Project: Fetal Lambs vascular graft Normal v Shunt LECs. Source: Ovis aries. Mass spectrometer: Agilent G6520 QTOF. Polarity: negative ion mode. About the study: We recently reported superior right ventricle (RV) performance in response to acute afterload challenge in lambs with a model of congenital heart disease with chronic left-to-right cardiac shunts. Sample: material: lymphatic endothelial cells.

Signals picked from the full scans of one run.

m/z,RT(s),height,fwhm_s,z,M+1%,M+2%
993.654,817,2.9e3,10,2,73,-
994.150,817,2.7e3,9,1,22,-
584.015,817,1.9e3,15,-,-,-
206.999,818,3.6e3,17,-,-,-
1030.012,819,2.5e3,507,-,-,-
408.010,819,1.9e3,14,1,21,-
221.002,822,6.5e3,10,-,-,-
221.005,831,6.2e3,10,-,-,-
249.017,834,3.1e3,9,-,-,-
221.007,839,6.3e3,6,-,-,-
194.902,861,2.0e3,23,-,-,-
179.011,862,1.8e3,14,-,-,-
221.009,864,6.4e3,23,-,-,-
244.967,865,2.0e3,29,-,-,-
433.294,888,1.9e3,116,-,-,-
136.936,896,2.8e3,108,-,-,-
292.890,899,2.7e3,62,-,-,-
157.123,900,2.5e3,143,-,-,-
221.013,905,7.0e3,19,-,-,-
179.005,907,1.8e3,6,-,-,-
154.947,908,8.8e3,111,-,-,-
172.957,911,1.1e4,112,-,-,-
306.076,911,2.4e3,14,-,-,-
232.924,916,5.4e3,102,-,-,-
194.906,920,4.5e3,43,-,-,-
244.963,920,2.1e3,8,-,-,-
242.966,923,3.4e3,187,-,-,-
179.011,925,2.4e3,27,-,-,-
881.025,926,1.9e3,152,-,-,-
309.102,928,1.9e3,16,-,-,-
192.995,933,4.4e3,262,-,-,-
165.018,933,2.9e3,20,-,-,-
207.066,944,3.8e3,25,-,-,-
965.999,945,4.9e4,258,-,-,-
173.006,946,5.3e3,8,-,-,-
187.097,947,2.0e3,9,-,-,-
139.000,954,5.4e3,10,-,-,-
117.019,956,2.6e4,12,1,5,-
73.030,956,3.3e3,13,-,-,-
115.003,957,2.8e4,12,1,6,-
133.014,958,1.1e5,12,1,5,1
275.021,958,1.8e4,8,1,11,-
274.025,958,4.7e3,8,-,-,-
154.994,958,4.0e3,13,-,-,-
71.014,959,6.3e3,12,-,-,-
308.991,959,3.0e3,8,-,-,-
179.010,959,2.3e3,16,-,-,-
542.068,962,1.6e4,10,1,20,6
236.989,963,4.8e3,16,-,-,-
314.965,963,4.7e3,11,1,18,-
696.143,963,2.8e3,8,1,30,-
182.997,964,3.0e3,7,-,-,-
363.032,964,2.7e3,7,-,-,-
173.008,965,3.7e3,10,-,-,-
712.138,965,3.5e3,14,1,36,-
229.012,966,5.2e4,11,1,6,-
138.982,966,7.6e3,7,-,-,-
248.976,966,6.2e3,11,-,-,-
230.014,966,3.5e3,8,-,-,-
306.988,966,2.7e3,12,-,-,-
371.017,966,1.9e3,9,-,-,-
459.030,967,1.4e4,8,1,14,-
249.016,967,6.3e3,24,-,-,-
179.013,967,2.6e3,52,-,-,-
212.962,967,2.0e3,10,-,-,-
401.024,968,2.3e4,8,1,9,-
343.019,968,1.4e4,8,1,8,-
78.959,968,3.3e3,12,-,-,-
423.006,968,2.9e3,7,-,-,-
384.973,968,2.4e3,9,-,-,-
171.006,969,7.8e4,10,1,4,-
192.994,969,7.3e3,24,-,-,-
978.144,969,2.9e3,9,1,44,-
424.969,969,2.3e3,8,-,-,-
388.963,969,2.0e3,8,1,24,-
806.120,970,1.2e4,14,1,32,9
207.063,970,3.5e3,7,-,-,-
255.088,970,3.2e3,14,-,-,-
310.990,970,2.2e3,15,-,-,-
207.011,971,1.3e4,23,1,8,-
391.571,971,1.2e4,14,2,37,-
437.054,971,7.4e3,9,-,-,-
489.041,971,6.8e3,8,-,-,-
784.149,972,1.7e5,13,1,32,8
96.969,972,1.3e4,19,-,-,-
431.035,972,9.9e3,8,1,13,6
495.061,972,3.9e3,10,-,-,-
453.014,972,2.2e3,9,-,-,-
461.043,973,5.1e3,5,1,13,-
264.038,973,3.5e3,15,-,-,-
1066.159,973,2.0e3,11,1,39,27
528.052,974,2.9e3,13,-,-,-
268.978,974,2.5e3,8,-,-,-
265.042,975,4.7e4,13,-,-,-
519.050,975,8.8e3,11,1,15,-
525.070,975,8.3e3,9,1,10,-
531.090,975,3.0e3,9,-,-,-
1074.182,975,2.0e3,10,-,-,-
259.022,976,8.1e4,14,1,7,3
698.120,976,4.6e3,14,1,32,9
782.133,976,2.3e3,17,1,37,-
555.080,977,6.7e3,9,1,11,-
356.988,978,1.9e4,10,1,9,8
386.999,978,1.8e4,9,1,12,-
363.008,978,1.1e4,10,-,-,-
549.060,978,1.1e4,10,1,18,7
579.069,978,5.7e3,7,1,18,-
199.000,978,3.9e3,13,-,-,-
207.060,978,2.8e3,4,-,-,-
904.094,978,1.9e3,10,1,32,-
289.032,979,8.2e4,12,1,9,3
174.939,979,3.4e3,11,-,-,-
378.969,979,3.2e3,4,-,-,-
388.987,979,2.1e3,5,-,-,-
118.941,980,3.9e3,12,-,-,-
408.979,980,2.6e3,7,-,-,-
252.911,981,4.5e3,9,1,14,-
455.096,981,2.5e3,17,-,-,-
252.914,983,3.7e3,10,1,17,-
248.972,984,5.0e3,124,-,-,-
288.950,984,4.6e3,7,-,-,-
366.927,985,2.2e3,5,-,-,-
424.031,995,3.6e3,13,-,-,-
134.047,995,2.8e3,13,-,-,-
346.055,996,2.2e5,11,1,12,2
693.117,996,1.6e4,9,1,26,7
368.037,996,1.5e4,12,1,13,4
715.101,996,3.8e3,8,1,31,15
384.010,996,1.9e3,11,-,-,-
512.082,997,2.7e3,12,-,-,-
121.029,998,1.5e5,18,1,8,1
165.019,998,1.3e5,18,1,9,1
512.078,998,2.9e3,8,-,-,-
211.001,998,2.0e3,11,-,-,-
534.062,998,1.9e3,9,1,34,-
77.040,999,1.1e4,17,1,8,-
187.000,1000,3.4e3,16,-,-,-
192.996,1000,3.4e3,33,-,-,-
244.965,1010,2.4e3,143,-,-,-
279.232,1015,3.6e3,409,-,-,-
174.951,1029,1.8e3,27,-,-,-
235.006,1034,6.2e3,112,-,-,-
232.925,1034,2.3e3,27,-,-,-
283.263,1036,3.9e3,644,-,-,-
968.001,1039,3.0e3,219,-,-,-
179.012,1039,2.5e3,80,-,-,-
232.923,1040,3.0e3,13,-,-,-
194.905,1043,3.8e3,13,-,-,-
232.926,1044,2.0e3,9,-,-,-
384.031,1051,1.8e4,13,1,16,3
400.005,1051,2.5e3,13,-,-,-
406.013,1051,2.5e3,15,1,23,-
362.050,1052,2.1e5,12,1,13,3
725.104,1052,9.7e3,10,1,32,10
440.027,1052,8.3e3,13,1,21,-
747.089,1052,3.8e3,9,1,28,-
725.107,1053,1.1e4,12,1,29,9
244.963,1053,2.0e3,7,-,-,-
518.004,1054,3.9e3,12,1,30,-
141.016,1058,1.8e3,275,-,-,-
192.997,1065,3.4e3,32,-,-,-
192.993,1076,2.9e3,10,-,-,-
784.147,1076,2.5e3,17,1,35,-
207.066,1077,3.6e3,122,-,-,-
232.924,1077,3.5e3,27,-,-,-
433.294,1077,2.4e3,137,1,34,-
292.890,1078,2.2e3,35,-,-,-
179.014,1082,2.7e3,15,-,-,-
396.859,1084,2.0e3,7,-,-,-
192.993,1087,2.8e3,10,-,-,-
275.017,1089,1.9e5,9,1,7,2
296.998,1089,1.8e4,11,-,-,-
551.040,1089,1.6e4,7,1,16,8
316.973,1089,1.2e4,7,1,12,25
456.967,1089,4.9e3,8,1,21,-
352.993,1089,4.3e3,7,-,-,-
573.022,1089,3.6e3,9,1,20,-
430.970,1089,3.4e3,5,1,17,-
394.951,1089,3.0e3,8,-,-,-
438.955,1089,2.9e3,8,-,-,-
312.972,1089,2.2e3,11,-,-,-
360.980,1090,3.5e3,8,-,-,-
257.006,1090,2.6e3,10,-,-,-
177.040,1091,3.3e3,11,-,-,-
303.009,1091,3.2e3,10,-,-,-
196.036,1099,2.0e3,19,-,-,-
197.039,1101,6.3e4,21,1,1,-
111.009,1101,6.0e3,15,1,10,-
213.001,1101,5.1e3,12,-,-,-
397.051,1101,2.8e3,10,-,-,-
191.019,1102,1.6e5,15,1,7,3
391.031,1102,1.4e4,9,1,15,-
117.019,1102,7.2e3,13,1,8,-
390.034,1102,3.4e3,10,-,-,-
85.030,1102,2.2e3,12,-,-,-
173.008,1103,2.1e4,15,-,-,-
116.026,1103,9.5e3,21,-,-,-
129.019,1103,7.2e3,14,-,-,-
154.997,1103,4.7e3,15,-,-,-
147.029,1103,4.1e3,14,-,-,-
